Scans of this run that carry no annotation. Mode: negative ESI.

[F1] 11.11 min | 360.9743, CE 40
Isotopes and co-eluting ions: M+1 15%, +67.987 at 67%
{"mz": [89.023, 96.959, 112.985, 157.011, 293.182, 300.978], "h": [100, 8, 17, 99, 15, 38]}

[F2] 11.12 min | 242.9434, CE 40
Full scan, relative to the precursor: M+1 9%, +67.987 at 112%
{"mz": [68.995, 78.959, 102.971, 118.965, 128.996, 146.960, 160.978, 174.920, 174.930, 174.955, 174.982, 194.988, 202.994, 223.002], "h": [1, 1, 1, 13, 1, 72, 3, 1, 3, 100, 1, 1, 2, 1]}

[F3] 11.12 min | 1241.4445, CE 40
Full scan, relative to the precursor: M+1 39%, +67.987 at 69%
{"mz": [133.898, 178.798, 254.855, 300.966, 301.008, 546.502, 710.028], "h": [16, 18, 18, 38, 100, 20, 50]}

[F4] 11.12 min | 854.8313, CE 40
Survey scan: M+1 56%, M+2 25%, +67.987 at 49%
{"mz": [180.212, 300.975, 301.017, 322.992, 414.822, 710.542], "h": [24, 100, 43, 32, 26, 56]}

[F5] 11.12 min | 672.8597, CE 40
{"mz": [78.884, 78.958, 80.082, 107.136, 152.995, 153.999, 201.030, 255.233, 256.236, 279.237, 280.242, 300.962, 301.005, 391.232, 392.233, 410.243, 415.230], "h": [9, 100, 9, 11, 82, 15, 10, 95, 56, 37, 16, 22, 61, 26, 24, 13, 13]}

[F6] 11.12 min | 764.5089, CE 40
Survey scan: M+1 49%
{"mz": [74.978, 152.997, 217.882, 255.237, 300.968, 301.012, 658.172, 710.132], "h": [31, 33, 26, 49, 87, 100, 28, 49]}

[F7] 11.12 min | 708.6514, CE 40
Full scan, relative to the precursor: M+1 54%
{"mz": [152.842, 167.840, 300.979, 365.385, 708.660], "h": [33, 27, 100, 32, 80]}

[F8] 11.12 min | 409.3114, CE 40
{"mz": [50.979, 69.091, 78.959, 136.991, 152.995, 200.883, 221.759, 253.220, 300.988, 386.800], "h": [16, 14, 51, 17, 100, 15, 24, 16, 32, 15]}

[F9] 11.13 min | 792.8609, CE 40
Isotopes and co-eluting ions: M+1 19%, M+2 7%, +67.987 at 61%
{"mz": [112.985, 300.994, 316.953, 512.839, 710.371, 719.176], "h": [16, 100, 13, 12, 26, 14]}

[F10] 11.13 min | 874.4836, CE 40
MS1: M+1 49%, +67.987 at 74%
{"mz": [118.953, 149.081, 152.995, 226.279, 279.237, 300.988, 307.723, 452.783, 506.719, 606.862, 710.824], "h": [10, 12, 11, 11, 15, 100, 10, 10, 9, 13, 31]}

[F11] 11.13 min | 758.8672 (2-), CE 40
{"mz": [106.041, 116.192, 152.995, 159.335, 300.969, 301.012, 580.621, 710.572, 712.542], "h": [17, 17, 23, 22, 59, 61, 19, 44, 100]}

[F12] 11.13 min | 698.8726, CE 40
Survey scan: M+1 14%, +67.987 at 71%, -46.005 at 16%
{"mz": [112.971, 128.003, 300.965, 301.008, 374.296], "h": [12, 13, 42, 100, 23]}

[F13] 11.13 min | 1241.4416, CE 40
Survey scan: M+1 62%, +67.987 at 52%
{"mz": [191.223, 301.001, 679.173, 710.432, 728.624, 869.676], "h": [13, 100, 13, 28, 13, 14]}

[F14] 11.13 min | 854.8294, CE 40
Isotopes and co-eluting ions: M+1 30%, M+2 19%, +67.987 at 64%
{"mz": [148.102, 221.756, 280.150, 300.977, 301.037, 646.752, 675.528, 710.447, 788.664], "h": [35, 69, 29, 100, 42, 31, 38, 37, 35]}

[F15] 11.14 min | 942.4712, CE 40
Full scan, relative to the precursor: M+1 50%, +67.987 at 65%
{"mz": [219.822, 219.848, 279.236, 300.985, 710.083, 738.508], "h": [44, 100, 64, 37, 23, 51]}

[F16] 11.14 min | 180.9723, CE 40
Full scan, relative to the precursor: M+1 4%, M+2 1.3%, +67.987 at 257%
{"mz": [59.013, 89.024, 101.024, 112.985, 149.009, 166.028], "h": [1, 1, 1, 100, 6, 1]}

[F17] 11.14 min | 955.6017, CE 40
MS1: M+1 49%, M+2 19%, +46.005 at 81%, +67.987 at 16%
{"mz": [215.114, 215.141, 279.237, 279.316, 295.230, 300.972, 301.008, 397.138], "h": [99, 100, 22, 16, 34, 33, 35, 21]}

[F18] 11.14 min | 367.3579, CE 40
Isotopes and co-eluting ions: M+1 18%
{"mz": [76.086, 94.925, 116.936, 210.200, 224.773, 283.266, 299.260, 300.988, 367.360], "h": [2, 3, 3, 3, 2, 7, 4, 26, 100]}

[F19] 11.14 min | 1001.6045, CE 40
{"mz": [78.958, 117.938, 279.233, 280.241, 289.258, 301.004, 363.850, 363.901, 536.436, 631.959, 709.897, 881.867], "h": [15, 10, 100, 37, 11, 54, 11, 10, 11, 11, 24, 12]}

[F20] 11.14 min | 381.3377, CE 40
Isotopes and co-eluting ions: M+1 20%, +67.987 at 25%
{"mz": [51.964, 58.941, 94.032, 174.957, 176.962, 222.851, 258.719, 300.988, 313.279, 340.991, 381.338], "h": [6, 4, 4, 5, 6, 5, 6, 40, 6, 7, 100]}

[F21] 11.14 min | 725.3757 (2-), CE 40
{"mz": [112.985, 152.994, 180.972, 193.355, 248.960, 279.237, 300.975, 301.017, 316.949, 384.936, 397.724, 452.922, 696.124, 710.570, 710.698, 861.164, 1193.282, 1258.218], "h": [100, 14, 13, 13, 47, 10, 54, 21, 44, 23, 12, 15, 12, 19, 14, 12, 11, 12]}

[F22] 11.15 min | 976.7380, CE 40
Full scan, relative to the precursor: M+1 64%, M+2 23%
{"mz": [78.958, 96.970, 152.996, 188.115, 255.233, 279.233, 300.979, 503.720, 710.467, 710.587, 720.002, 976.740], "h": [20, 4, 7, 4, 40, 100, 23, 4, 4, 6, 4, 72]}

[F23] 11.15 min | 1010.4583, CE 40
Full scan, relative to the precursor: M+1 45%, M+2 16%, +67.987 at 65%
{"mz": [78.885, 136.081, 152.996, 205.123, 279.232, 300.981, 432.227, 710.171, 710.300, 735.613, 738.512, 768.505], "h": [12, 13, 21, 15, 23, 100, 13, 14, 21, 15, 25, 14]}

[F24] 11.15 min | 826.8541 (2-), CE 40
{"mz": [183.523, 279.233, 300.968, 301.009, 468.104, 616.734, 710.409, 710.531, 754.716, 766.537, 1274.892], "h": [22, 100, 44, 82, 20, 20, 26, 27, 22, 60, 24]}

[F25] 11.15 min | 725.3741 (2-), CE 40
{"mz": [112.985, 126.055, 126.289, 159.197, 179.976, 180.972, 189.426, 248.961, 300.971, 301.014, 316.948, 331.688, 346.628, 358.067, 384.938, 465.805, 710.315, 1117.135], "h": [100, 8, 9, 9, 10, 18, 8, 26, 32, 26, 46, 8, 8, 11, 24, 8, 17, 12]}

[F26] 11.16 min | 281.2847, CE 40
{"mz": [102.956, 154.870, 204.160, 240.993, 260.999, 279.274, 281.289], "h": [2, 2, 2, 6, 3, 5, 100]}

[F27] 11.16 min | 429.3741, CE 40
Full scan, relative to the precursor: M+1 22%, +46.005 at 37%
{"mz": [89.023, 112.985, 157.011, 200.931, 225.001, 301.007, 328.308, 425.345, 429.375], "h": [27, 4, 26, 3, 4, 14, 3, 3, 100]}

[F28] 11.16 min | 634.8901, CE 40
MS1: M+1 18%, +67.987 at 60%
{"mz": [96.857, 104.098, 108.977, 163.145, 300.968, 301.011, 393.126, 446.148], "h": [26, 29, 29, 26, 89, 100, 32, 34]}

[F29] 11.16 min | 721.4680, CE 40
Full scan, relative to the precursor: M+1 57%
{"mz": [66.886, 78.958, 221.745, 221.767, 221.804, 255.235, 300.987, 678.227, 711.137, 721.479], "h": [26, 48, 60, 24, 24, 46, 100, 28, 28, 25]}

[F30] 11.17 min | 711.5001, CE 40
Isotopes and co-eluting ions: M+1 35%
{"mz": [54.924, 279.234, 281.249, 296.246, 300.977, 499.010, 676.643], "h": [14, 93, 100, 16, 23, 18, 19]}

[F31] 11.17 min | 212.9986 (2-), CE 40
{"mz": [55.060, 62.624, 68.995, 132.836, 144.991, 164.997, 166.995, 173.003, 174.345, 178.556, 185.436, 192.976, 192.992, 193.010, 212.997, 300.975, 301.016], "h": [12, 46, 31, 13, 26, 20, 44, 23, 15, 15, 14, 14, 59, 27, 88, 100, 42]}

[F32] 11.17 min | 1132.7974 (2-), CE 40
{"mz": [208.815, 300.967, 301.011, 363.387, 370.237, 714.065, 714.218, 1143.587, 1341.171], "h": [18, 77, 100, 17, 16, 31, 45, 17, 20]}

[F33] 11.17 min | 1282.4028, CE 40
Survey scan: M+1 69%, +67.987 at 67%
{"mz": [101.998, 105.956, 193.846, 262.114, 300.977, 301.013], "h": [38, 38, 46, 47, 100, 59]}

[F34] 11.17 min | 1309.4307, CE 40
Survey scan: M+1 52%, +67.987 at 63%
{"mz": [121.974, 221.745, 300.957, 301.019, 714.158], "h": [25, 62, 83, 100, 31]}

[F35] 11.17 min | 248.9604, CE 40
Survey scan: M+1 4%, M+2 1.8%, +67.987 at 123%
{"mz": [112.984, 180.972], "h": [100, 4]}

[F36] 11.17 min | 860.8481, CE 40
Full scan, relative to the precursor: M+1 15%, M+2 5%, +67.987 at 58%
{"mz": [73.924, 96.002, 143.885, 301.006, 443.210, 656.870, 709.966], "h": [18, 20, 21, 100, 21, 24, 35]}

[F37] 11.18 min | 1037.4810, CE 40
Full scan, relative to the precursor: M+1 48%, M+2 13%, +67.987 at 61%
{"mz": [200.126, 204.192, 300.980, 344.811, 395.809, 460.496, 710.228, 833.518], "h": [17, 17, 100, 15, 16, 16, 37, 42]}

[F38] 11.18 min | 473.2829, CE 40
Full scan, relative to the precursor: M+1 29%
{"mz": [63.945, 132.980, 205.162, 214.127, 214.153, 300.980, 319.819, 359.439, 457.257, 473.283], "h": [3, 5, 12, 9, 44, 12, 3, 4, 5, 100]}

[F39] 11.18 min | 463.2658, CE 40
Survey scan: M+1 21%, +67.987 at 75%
{"mz": [102.949, 112.986, 133.885, 190.930, 213.818, 281.254, 281.289, 300.973, 301.012, 327.291, 395.278], "h": [9, 6, 5, 7, 100, 11, 26, 15, 13, 69, 39]}

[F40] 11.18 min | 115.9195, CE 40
{"mz": [62.391, 99.925, 101.633, 115.920], "h": [11, 14, 9, 100]}

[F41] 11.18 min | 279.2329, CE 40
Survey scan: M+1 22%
{"mz": [218.988, 238.996, 259.002, 279.233], "h": [1, 1, 1, 100]}

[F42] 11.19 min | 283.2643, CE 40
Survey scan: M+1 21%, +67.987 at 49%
{"mz": [54.028, 60.971, 102.990, 216.991, 267.080, 283.264], "h": [1, 1, 1, 2, 2, 100]}

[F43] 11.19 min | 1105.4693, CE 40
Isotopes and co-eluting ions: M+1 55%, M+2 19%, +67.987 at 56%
{"mz": [241.010, 301.005, 339.980, 398.976, 592.473, 710.883], "h": [13, 100, 13, 14, 14, 36]}

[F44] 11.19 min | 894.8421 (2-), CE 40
{"mz": [152.610, 161.286, 204.377, 213.498, 300.984], "h": [4, 4, 4, 100, 27]}

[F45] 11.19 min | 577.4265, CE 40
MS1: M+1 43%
{"mz": [133.028, 133.106, 282.965, 300.974, 301.018, 562.414, 577.427], "h": [29, 6, 6, 44, 22, 25, 100]}

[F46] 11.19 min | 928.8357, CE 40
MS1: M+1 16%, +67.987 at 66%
{"mz": [85.901, 109.029, 155.189, 215.051, 237.013, 300.977, 500.160, 665.756], "h": [8, 8, 7, 100, 7, 17, 9, 9]}

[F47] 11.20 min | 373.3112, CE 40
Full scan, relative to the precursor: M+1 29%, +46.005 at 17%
{"mz": [81.033, 122.038, 225.010, 228.992, 236.951, 300.972, 301.015, 331.301, 357.019, 373.311], "h": [2, 1, 1, 1, 1, 2, 1, 5, 1, 100]}

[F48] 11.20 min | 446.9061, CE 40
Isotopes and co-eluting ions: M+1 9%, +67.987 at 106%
{"mz": [81.107, 118.966, 146.960, 172.196, 174.956, 214.995, 242.943, 300.992, 310.933], "h": [2, 4, 46, 2, 100, 2, 47, 7, 3]}

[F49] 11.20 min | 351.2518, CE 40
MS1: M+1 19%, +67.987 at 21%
{"mz": [226.995, 283.232, 283.265, 300.963, 301.006, 351.252], "h": [2, 4, 100, 4, 13, 68]}

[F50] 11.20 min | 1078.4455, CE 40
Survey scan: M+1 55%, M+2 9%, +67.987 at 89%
{"mz": [279.237, 300.965, 301.009, 711.788, 778.864], "h": [18, 56, 100, 48, 14]}

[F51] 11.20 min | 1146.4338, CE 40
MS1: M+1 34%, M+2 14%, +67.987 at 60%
{"mz": [110.920, 279.238, 300.967, 301.008, 407.117, 710.616], "h": [24, 34, 53, 100, 29, 40]}

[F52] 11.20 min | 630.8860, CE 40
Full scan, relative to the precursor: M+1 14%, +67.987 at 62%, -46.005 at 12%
{"mz": [62.475, 64.476, 76.685, 80.268, 98.809, 101.806, 158.701, 255.880, 300.979], "h": [37, 17, 22, 17, 18, 19, 20, 19, 100]}

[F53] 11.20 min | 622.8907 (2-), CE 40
{"mz": [95.455, 112.985, 118.539, 127.820, 221.739, 221.760, 300.983, 301.040, 351.250, 383.387, 624.707], "h": [35, 94, 35, 36, 100, 58, 80, 35, 47, 41, 39]}

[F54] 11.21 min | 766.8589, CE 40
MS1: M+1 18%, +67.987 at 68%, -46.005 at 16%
{"mz": [125.062, 300.974, 301.016, 710.705], "h": [21, 100, 37, 38]}

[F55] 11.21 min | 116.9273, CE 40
{"mz": [62.470, 71.299, 99.925, 116.929], "h": [41, 15, 18, 100]}

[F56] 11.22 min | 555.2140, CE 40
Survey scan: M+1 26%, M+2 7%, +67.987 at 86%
{"mz": [100.877, 112.985, 180.973, 248.963, 283.265, 300.994, 351.252, 419.246], "h": [3, 100, 13, 6, 42, 13, 62, 11]}

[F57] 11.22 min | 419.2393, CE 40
{"mz": [68.908, 96.866, 112.984, 246.939, 283.264, 300.990, 351.252, 373.311, 378.997, 397.345], "h": [4, 4, 71, 5, 87, 32, 100, 32, 5, 5]}

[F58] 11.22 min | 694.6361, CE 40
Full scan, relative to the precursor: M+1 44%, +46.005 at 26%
{"mz": [101.050, 233.849, 300.967, 301.009, 351.369, 395.362, 403.768, 694.637], "h": [11, 12, 26, 50, 14, 21, 11, 100]}

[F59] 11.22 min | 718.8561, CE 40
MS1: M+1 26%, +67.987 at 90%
{"mz": [70.012, 93.027, 230.044, 300.978, 520.991, 710.651], "h": [14, 16, 15, 100, 13, 43]}

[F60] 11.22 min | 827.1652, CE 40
{"mz": [125.150, 221.760, 300.944, 301.007, 385.076, 665.187], "h": [24, 45, 38, 100, 30, 32]}

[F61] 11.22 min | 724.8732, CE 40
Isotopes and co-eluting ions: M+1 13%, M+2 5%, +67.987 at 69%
{"mz": [63.033, 99.939, 112.986, 218.121, 218.147, 300.997, 316.953, 478.796], "h": [20, 21, 57, 54, 100, 47, 29, 23]}

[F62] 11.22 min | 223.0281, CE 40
{"mz": [74.990, 93.000, 149.009, 182.990, 206.997, 223.028], "h": [8, 2, 7, 1, 4, 100]}

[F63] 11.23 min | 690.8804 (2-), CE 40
{"mz": [112.985, 113.888, 123.080, 136.960, 180.973, 219.634, 248.960, 283.265, 300.971, 301.013, 351.251, 419.239, 468.428, 487.228, 489.843, 673.162, 710.672, 875.454], "h": [100, 18, 17, 16, 23, 16, 34, 33, 67, 36, 54, 23, 19, 32, 19, 20, 38, 19]}

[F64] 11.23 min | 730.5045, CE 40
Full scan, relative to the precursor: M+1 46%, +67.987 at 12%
{"mz": [78.959, 152.997, 255.236, 271.233, 300.969, 301.012, 363.855, 710.850, 730.500], "h": [52, 56, 78, 79, 78, 100, 29, 71, 49]}

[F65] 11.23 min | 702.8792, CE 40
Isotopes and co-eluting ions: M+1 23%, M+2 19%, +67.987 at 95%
{"mz": [135.033, 300.988, 455.786, 610.482], "h": [11, 100, 14, 14]}

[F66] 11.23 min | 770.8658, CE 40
{"mz": [144.162, 221.747, 221.770, 265.727, 279.238, 300.964, 301.011, 564.043], "h": [26, 66, 29, 26, 100, 53, 77, 35]}

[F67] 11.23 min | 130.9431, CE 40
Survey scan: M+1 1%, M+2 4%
{"mz": [52.090, 62.413, 97.682, 126.819], "h": [77, 100, 100, 78]}

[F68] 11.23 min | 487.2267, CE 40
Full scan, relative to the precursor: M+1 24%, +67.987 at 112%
{"mz": [75.067, 112.985, 141.168, 180.974, 242.830, 243.123, 283.264, 296.811, 300.985, 351.252, 386.687, 419.249], "h": [2, 87, 2, 9, 2, 2, 78, 2, 14, 100, 2, 4]}

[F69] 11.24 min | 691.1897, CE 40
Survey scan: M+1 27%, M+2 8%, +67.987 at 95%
{"mz": [65.917, 112.986, 135.880, 175.983, 283.266, 300.995, 309.679, 341.937, 351.256, 355.285, 577.220], "h": [12, 55, 12, 12, 24, 100, 14, 16, 28, 15, 14]}

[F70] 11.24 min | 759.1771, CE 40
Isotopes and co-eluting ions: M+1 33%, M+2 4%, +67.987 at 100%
{"mz": [112.985, 123.063, 137.167, 215.031, 222.986, 300.978, 396.950, 452.164], "h": [15, 8, 7, 100, 8, 18, 9, 8]}

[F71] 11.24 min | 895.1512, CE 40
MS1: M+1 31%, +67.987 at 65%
{"mz": [68.052, 174.109, 300.973, 301.013, 691.105], "h": [39, 45, 100, 78, 50]}

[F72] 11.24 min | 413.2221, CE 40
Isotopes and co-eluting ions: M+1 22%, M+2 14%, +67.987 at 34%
{"mz": [90.971, 118.965, 146.962, 160.978, 172.977, 214.933, 283.237, 283.269, 300.967, 301.007, 338.124, 381.202, 383.211, 385.233, 397.194, 413.222], "h": [2, 8, 6, 9, 3, 20, 2, 4, 3, 3, 2, 7, 15, 5, 2, 100]}

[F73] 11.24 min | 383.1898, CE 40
{"mz": [99.925, 100.934, 110.975, 115.920, 116.927, 131.973, 178.949, 178.965, 229.773, 240.020, 283.267, 300.963, 301.006, 337.348, 353.184, 355.277, 369.251, 383.190], "h": [39, 8, 53, 19, 63, 3, 6, 22, 3, 3, 3, 6, 19, 21, 3, 4, 13, 100]}

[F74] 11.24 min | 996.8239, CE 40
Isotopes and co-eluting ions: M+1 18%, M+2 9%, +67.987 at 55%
{"mz": [221.745, 224.016, 300.931, 300.996, 560.134, 710.993], "h": [40, 18, 25, 100, 22, 26]}

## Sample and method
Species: Triticum aestivum
Instrument: Thermo Q Exactive HF-X Orbitrap
Method: negative polarity, C18
Material: grain
Extract: 80% methanol
Strain: Zhoumai 22
Run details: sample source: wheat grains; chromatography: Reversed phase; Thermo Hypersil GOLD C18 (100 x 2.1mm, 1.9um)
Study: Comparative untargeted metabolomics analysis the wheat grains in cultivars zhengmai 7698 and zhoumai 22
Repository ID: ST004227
